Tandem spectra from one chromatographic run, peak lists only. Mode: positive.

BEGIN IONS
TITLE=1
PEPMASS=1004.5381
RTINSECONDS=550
810.591 100
811.600 47
146.981 35
751.522 34
812.608 19
752.527 15
627.518 14
796.587 11
808.574 10
628.538 7
END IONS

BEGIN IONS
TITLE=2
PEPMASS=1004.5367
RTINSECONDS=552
810.587 100
811.602 59
627.532 41
146.981 36
796.571 23
751.529 20
812.598 17
752.513 17
868.546 13
627.481 12
END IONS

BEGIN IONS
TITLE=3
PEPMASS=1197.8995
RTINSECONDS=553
810.602 100
184.075 86
811.595 48
788.610 19
146.980 16
751.531 16
808.574 14
796.572 13
627.529 12
797.568 12
END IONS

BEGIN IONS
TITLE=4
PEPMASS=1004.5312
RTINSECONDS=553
810.598 100
811.609 49
751.535 30
146.982 25
627.528 17
808.590 12
812.609 12
752.515 11
796.603 10
627.482 10
END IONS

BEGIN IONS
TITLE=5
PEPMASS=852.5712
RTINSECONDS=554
146.980 100
784.593 40
725.503 33
599.502 23
784.555 23
601.515 19
782.585 19
785.584 18
783.564 17
782.550 15
END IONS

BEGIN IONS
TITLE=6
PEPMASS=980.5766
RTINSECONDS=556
810.601 100
811.599 47
751.530 18
812.600 15
146.984 14
878.582 10
879.589 10
782.590 9
784.596 7
811.506 7
END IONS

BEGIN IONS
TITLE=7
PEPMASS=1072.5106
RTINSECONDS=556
810.602 100
811.601 51
751.522 38
146.985 21
628.539 19
812.587 19
797.593 18
627.541 17
752.502 17
752.540 16
END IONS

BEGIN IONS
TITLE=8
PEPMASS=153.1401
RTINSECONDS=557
153.140 100
96.084 11
125.107 8
98.092 6
112.104 4
125.088 4
END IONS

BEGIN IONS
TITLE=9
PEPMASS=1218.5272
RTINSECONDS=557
810.599 100
811.605 43
812.607 13
878.589 12
811.535 11
879.587 11
751.510 9
878.553 9
808.568 8
810.500 7
END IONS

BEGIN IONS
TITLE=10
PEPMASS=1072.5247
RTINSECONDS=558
810.595 100
811.604 55
751.530 25
146.981 20
812.608 16
752.510 15
627.537 15
796.597 9
869.574 8
808.600 8
END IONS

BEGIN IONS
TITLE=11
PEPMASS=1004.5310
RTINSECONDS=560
810.595 100
811.598 38
146.983 38
751.521 33
752.522 16
627.530 16
812.591 14
796.591 10
808.546 10
628.535 8
END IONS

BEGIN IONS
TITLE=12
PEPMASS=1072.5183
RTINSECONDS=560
810.597 100
811.605 54
752.534 18
146.982 17
751.535 17
812.607 17
784.585 10
879.597 10
627.535 8
878.594 8
END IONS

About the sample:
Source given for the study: animalia
Instrument: maXis
Preparation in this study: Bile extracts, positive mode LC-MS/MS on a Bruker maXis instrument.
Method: positive mode LC-MS/MS, maXis
Material: bile
Title: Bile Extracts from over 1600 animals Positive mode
